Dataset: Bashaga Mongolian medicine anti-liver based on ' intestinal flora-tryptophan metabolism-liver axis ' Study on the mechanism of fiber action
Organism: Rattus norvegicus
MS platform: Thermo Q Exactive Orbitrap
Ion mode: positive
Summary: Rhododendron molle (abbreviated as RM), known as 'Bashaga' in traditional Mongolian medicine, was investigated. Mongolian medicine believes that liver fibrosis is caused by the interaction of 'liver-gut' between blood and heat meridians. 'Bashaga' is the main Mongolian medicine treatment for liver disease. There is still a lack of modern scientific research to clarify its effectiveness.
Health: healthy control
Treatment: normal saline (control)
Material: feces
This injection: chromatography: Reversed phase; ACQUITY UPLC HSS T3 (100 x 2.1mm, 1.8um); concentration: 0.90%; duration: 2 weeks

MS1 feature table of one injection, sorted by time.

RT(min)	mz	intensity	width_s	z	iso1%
5.56	291.1957	1.9e5	15	-	-
5.56	466.3358	1.7e5	11	-	-
5.56	208.0396	1.3e5	78	-	-
5.60	107.0861	8.4e5	11	-	-
5.60	199.9881	8.1e5	137	-	-
5.60	450.4056	7.4e5	11	1	26
5.60	277.1801	7.2e5	11	-	-
5.60	264.1323	6.0e5	9	-	-
5.60	256.1460	5.6e5	11	2	29
5.60	132.0810	5.1e5	13	-	-
5.60	475.2519	4.7e5	13	-	-
5.60	284.6453	2.1e5	13	-	-
5.60	105.0704	1.7e5	24	-	-
5.60	425.2751	1.6e5	9	-	-
5.60	130.5219	1.5e5	20	-	-
5.60	263.1643	1.5e5	13	-	-
5.60	176.9722	1.2e5	50	-	-
5.60	409.3101	1.0e5	17	-	-
5.63	110.5223	1.4e6	24	-	-
5.63	226.1228	9.6e5	6	-	-
5.63	158.9616	8.1e5	63	-	-
5.63	351.3373	7.4e5	9	-	-
5.63	199.9757	4.5e5	94	-	-
5.63	112.5201	3.1e5	11	-	-
5.63	399.2129	2.9e5	11	-	-
5.63	388.3059	2.5e5	17	-	-
5.63	645.4085	2.5e5	6	-	-
5.63	110.5191	2.3e5	11	-	-
5.63	180.9900	1.9e5	11	-	-
5.63	186.9566	1.8e5	59	-	-
5.63	333.2055	1.7e5	13	-	-
5.63	174.9537	1.4e5	24	-	-
5.63	429.3366	1.2e5	28	-	-
5.63	148.9772	9.1e4	22	-	-
5.67	284.3313	1.4e6	17	1	22
5.67	156.1206	7.6e5	72	-	-
5.67	337.2522	6.6e5	9	1	31
5.67	396.3110	6.0e5	9	-	-
5.67	967.1086	3.3e5	11	2	129
5.67	316.3214	3.3e5	11	1	21
5.67	470.3319	2.8e5	15	-	-
5.67	415.2117	2.4e5	11	-	-
5.67	172.1698	2.3e5	13	-	-
5.67	128.0894	1.2e5	52	-	-
5.67	486.2302	1.2e5	13	-	-
5.67	114.9651	9.5e4	41	-	-
5.67	259.2058	8.5e4	26	-	-
5.71	315.2533	1.6e6	9	1	19
5.71	572.3645	1.3e6	11	1	36
5.71	582.3430	1.0e6	9	1	34
5.71	389.2690	9.1e5	11	1	24
5.71	261.2216	8.8e5	9	-	-
5.71	577.3193	2.9e5	15	-	-
5.71	243.2110	2.6e5	9	-	-
5.71	223.1695	2.0e5	13	-	-
5.71	437.3054	1.8e5	11	-	-
5.71	555.3376	1.6e5	9	-	-
5.71	137.1327	1.2e5	15	-	-
5.71	383.3292	1.1e5	17	-	-
5.71	141.0912	1.1e5	81	-	-
5.71	412.2543	1.0e5	46	-	-
5.71	329.2480	8.5e4	11	-	-
5.74	339.2511	1.4e6	9	-	-
5.74	281.2478	1.4e6	11	-	-
5.74	382.2438	1.1e6	11	1	18
5.74	403.2958	1.0e6	9	-	-
5.74	421.3067	9.6e5	9	1	20
5.74	245.2265	5.4e5	9	-	-
5.74	385.2375	4.5e5	9	-	-
5.74	317.2690	4.4e5	13	-	-
5.74	335.2197	4.1e5	17	-	-
5.74	387.1994	3.4e5	11	-	-
5.74	540.2657	3.4e5	7	-	-
5.74	284.2950	2.2e5	13	-	-
5.74	321.2428	2.2e5	11	-	-
5.74	179.1434	2.1e5	15	-	-
5.74	272.2951	2.0e5	15	-	-
5.74	151.1120	1.8e5	13	-	-
5.74	417.3370	1.6e5	17	-	-
5.74	165.1277	1.4e5	20	-	-
5.74	197.1539	1.4e5	15	-	-
5.74	293.2478	1.3e5	17	-	-
5.74	163.1483	1.3e5	26	-	-
5.74	211.1695	1.2e5	13	-	-
5.74	153.1276	1.2e5	24	-	-
5.74	173.1328	1.1e5	30	-	-
5.74	628.3543	1.1e5	9	-	-
5.74	183.1383	9.9e4	11	-	-
5.74	187.1485	9.8e4	13	-	-
5.74	123.0802	8.7e4	9	-	-
5.78	489.2312	7.1e5	11	-	-
5.78	330.2643	4.2e5	15	-	-
5.78	311.2582	3.3e5	17	-	-
5.78	406.3433	3.1e5	11	-	-
5.78	369.2618	3.0e5	20	-	-
5.78	175.1484	2.4e5	15	-	-
5.78	193.1590	2.1e5	22	-	-
5.78	489.3575	9.2e4	72	-	-
5.82	441.3730	1.1e6	9	-	-
5.82	423.3625	6.9e5	9	1	24
